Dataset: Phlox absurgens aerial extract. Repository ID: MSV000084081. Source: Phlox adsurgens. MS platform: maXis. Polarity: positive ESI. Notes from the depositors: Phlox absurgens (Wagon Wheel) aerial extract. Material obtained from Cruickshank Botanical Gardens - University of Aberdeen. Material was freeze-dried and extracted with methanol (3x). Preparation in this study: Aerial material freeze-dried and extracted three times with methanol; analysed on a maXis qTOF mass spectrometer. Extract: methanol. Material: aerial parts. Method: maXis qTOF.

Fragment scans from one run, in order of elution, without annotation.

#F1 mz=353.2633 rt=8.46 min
m/z 95.0854 intensidad 11 | m/z 97.0642 intensidad 14 | m/z 97.1002 intensidad 10 | m/z 107.9667 intensidad 16 |
m/z 123.0797 intensidad 11 | m/z 129.0673 intensidad 12 | m/z 129.9879 intensidad 30 | m/z 132.9860 intensidad 13 |
m/z 136.0492 intensidad 12 | m/z 150.9774 intensidad 11 | m/z 158.9641 intensidad 76 | m/z 185.0582 intensidad 17 |
m/z 193.0836 intensidad 42 | m/z 216.9219 intensidad 31 | m/z 267.0998 intensidad 107 | m/z 268.1040 intensidad 17 |
m/z 271.0247 intensidad 11 | m/z 304.2609 intensidad 111 | m/z 305.2445 intensidad 25 | m/z 305.2640 intensidad 35 |
m/z 306.2731 intensidad 11 | m/z 311.1331 intensidad 12 | m/z 350.2657 intensidad 64 | m/z 351.1533 intensidad 14 |
m/z 351.2264 intensidad 12 | m/z 351.2519 intensidad 63 | m/z 351.2681 intensidad 37 | m/z 353.2666 intensidad 999

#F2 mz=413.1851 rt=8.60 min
m/z 273.1795 intensidad 45 | m/z 345.2012 intensidad 999 | m/z 346.2046 intensidad 158 | m/z 347.2079 intensidad 39 |
m/z 355.1525 intensidad 36

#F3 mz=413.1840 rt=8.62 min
m/z 216.9219 intensidad 21 | m/z 273.0280 intensidad 26 | m/z 273.1807 intensidad 55 | m/z 345.2010 intensidad 999 |
m/z 346.2044 intensidad 154 | m/z 355.1482 intensidad 31 | m/z 413.1873 intensidad 38

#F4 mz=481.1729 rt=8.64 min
m/z 116.9916 intensidad 25 | m/z 140.0012 intensidad 25 | m/z 174.9884 intensidad 27 | m/z 184.8890 intensidad 29 |
m/z 216.9216 intensidad 24 | m/z 218.9204 intensidad 22 | m/z 273.1799 intensidad 78 | m/z 285.1354 intensidad 48 |
m/z 311.2589 intensidad 22 | m/z 326.1608 intensidad 143 | m/z 327.1640 intensidad 25 | m/z 344.1729 intensidad 52 |
m/z 345.2013 intensidad 999 | m/z 346.2047 intensidad 175 | m/z 347.2076 intensidad 38 | m/z 367.1895 intensidad 26 |
m/z 413.1880 intensidad 85 | m/z 423.3749 intensidad 26 | m/z 479.3487 intensidad 21 | m/z 479.4387 intensidad 32

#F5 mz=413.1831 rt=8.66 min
m/z 116.9909 intensidad 20 | m/z 135.0028 intensidad 27 | m/z 140.0670 intensidad 28 | m/z 144.0628 intensidad 25 |
m/z 158.9644 intensidad 43 | m/z 216.9245 intensidad 24 | m/z 273.0297 intensidad 155 | m/z 273.1784 intensidad 57 |
m/z 274.0330 intensidad 24 | m/z 275.0100 intensidad 21 | m/z 301.1415 intensidad 24 | m/z 327.0778 intensidad 20 |
m/z 345.2010 intensidad 999 | m/z 346.2052 intensidad 162 | m/z 347.2039 intensidad 21 | m/z 355.1476 intensidad 35 |
m/z 411.1586 intensidad 21 | m/z 411.3076 intensidad 35 | m/z 413.1864 intensidad 155

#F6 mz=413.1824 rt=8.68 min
m/z 107.9646 intensidad 40 | m/z 119.0854 intensidad 32 | m/z 120.9873 intensidad 27 | m/z 128.0695 intensidad 24 |
m/z 128.9549 intensidad 25 | m/z 135.0015 intensidad 61 | m/z 140.0691 intensidad 39 | m/z 158.9642 intensidad 78 |
m/z 184.8889 intensidad 34 | m/z 208.8907 intensidad 58 | m/z 211.0307 intensidad 26 | m/z 216.9231 intensidad 148 |
m/z 226.9512 intensidad 52 | m/z 273.0278 intensidad 324 | m/z 273.1776 intensidad 93 | m/z 274.0305 intensidad 46 |
m/z 282.8408 intensidad 26 | m/z 284.8130 intensidad 27 | m/z 345.2011 intensidad 999 | m/z 346.2059 intensidad 154 |
m/z 355.1508 intensidad 70 | m/z 357.1487 intensidad 39 | m/z 394.3618 intensidad 26 | m/z 411.1667 intensidad 26 |
m/z 411.2091 intensidad 29 | m/z 411.2482 intensidad 44 | m/z 411.2917 intensidad 36 | m/z 413.1855 intensidad 388

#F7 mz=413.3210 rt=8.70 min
m/z 107.9655 intensidad 21 | m/z 107.9754 intensidad 11 | m/z 124.0841 intensidad 9 | m/z 128.9533 intensidad 13 |
m/z 135.0029 intensidad 28 | m/z 158.9634 intensidad 34 | m/z 195.1221 intensidad 13 | m/z 216.9229 intensidad 45 |
m/z 218.9193 intensidad 25 | m/z 226.9533 intensidad 23 | m/z 242.8497 intensidad 17 | m/z 252.8748 intensidad 15 |
m/z 257.9404 intensidad 16 | m/z 273.0300 intensidad 146 | m/z 274.0337 intensidad 27 | m/z 282.2788 intensidad 13 |
m/z 327.0798 intensidad 14 | m/z 345.2016 intensidad 221 | m/z 346.2060 intensidad 42 | m/z 347.2070 intensidad 12 |
m/z 355.1529 intensidad 14 | m/z 356.1546 intensidad 11 | m/z 358.1686 intensidad 11 | m/z 359.1731 intensidad 11 |
m/z 395.3636 intensidad 16 | m/z 411.0872 intensidad 10 | m/z 411.2736 intensidad 10 | m/z 413.3246 intensidad 999

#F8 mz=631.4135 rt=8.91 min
m/z 128.9533 intensidad 11 | m/z 135.0034 intensidad 11 | m/z 158.9641 intensidad 69 | m/z 184.8885 intensidad 14 |
m/z 216.9230 intensidad 10 | m/z 226.9518 intensidad 109 | m/z 270.9791 intensidad 9 | m/z 273.1820 intensidad 27 |
m/z 294.9392 intensidad 19 | m/z 359.2177 intensidad 65 | m/z 360.2219 intensidad 10 | m/z 362.9274 intensidad 58 |
m/z 427.2046 intensidad 24 | m/z 430.9164 intensidad 37 | m/z 493.2338 intensidad 6 | m/z 495.1923 intensidad 24 |
m/z 496.1984 intensidad 9 | m/z 498.9017 intensidad 8 | m/z 629.3821 intensidad 5 | m/z 631.4188 intensidad 999

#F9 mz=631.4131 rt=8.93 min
m/z 107.9658 intensidad 12 | m/z 128.9543 intensidad 11 | m/z 135.0027 intensidad 7 | m/z 140.0676 intensidad 7 |
m/z 158.9644 intensidad 77 | m/z 184.8894 intensidad 24 | m/z 203.0526 intensidad 12 | m/z 216.9227 intensidad 8 |
m/z 226.9528 intensidad 123 | m/z 227.9576 intensidad 7 | m/z 273.1805 intensidad 58 | m/z 274.1890 intensidad 7 |
m/z 294.9404 intensidad 23 | m/z 298.9745 intensidad 7 | m/z 346.7889 intensidad 7 | m/z 354.8973 intensidad 7 |
m/z 359.2183 intensidad 109 | m/z 360.2216 intensidad 19 | m/z 361.2254 intensidad 7 | m/z 362.9282 intensidad 77 |
m/z 427.2066 intensidad 43 | m/z 430.9151 intensidad 30 | m/z 493.1275 intensidad 8 | m/z 493.2310 intensidad 10 |
m/z 495.1936 intensidad 49 | m/z 496.1991 intensidad 8 | m/z 498.9021 intensidad 7 | m/z 631.4195 intensidad 999

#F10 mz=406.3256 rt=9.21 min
m/z 132.9864 intensidad 20 | m/z 135.0021 intensidad 85 | m/z 184.8896 intensidad 25 | m/z 250.1782 intensidad 13 |
m/z 267.0977 intensidad 15 | m/z 339.1574 intensidad 26 | m/z 360.3250 intensidad 647 | m/z 361.3279 intensidad 151 |
m/z 362.3304 intensidad 28 | m/z 406.3304 intensidad 999

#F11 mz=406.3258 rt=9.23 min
m/z 107.9660 intensidad 14 | m/z 129.9874 intensidad 15 | m/z 132.9871 intensidad 26 | m/z 135.0028 intensidad 56 |
m/z 184.8890 intensidad 24 | m/z 360.3248 intensidad 626 | m/z 361.3280 intensidad 119 | m/z 362.3310 intensidad 19 |
m/z 406.3305 intensidad 999

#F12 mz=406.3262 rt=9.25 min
m/z 132.9878 intensidad 22 | m/z 135.0033 intensidad 71 | m/z 184.8898 intensidad 26 | m/z 252.8766 intensidad 27 |
m/z 267.0972 intensidad 13 | m/z 339.1566 intensidad 20 | m/z 360.3246 intensidad 577 | m/z 361.3280 intensidad 148 |
m/z 406.3307 intensidad 999
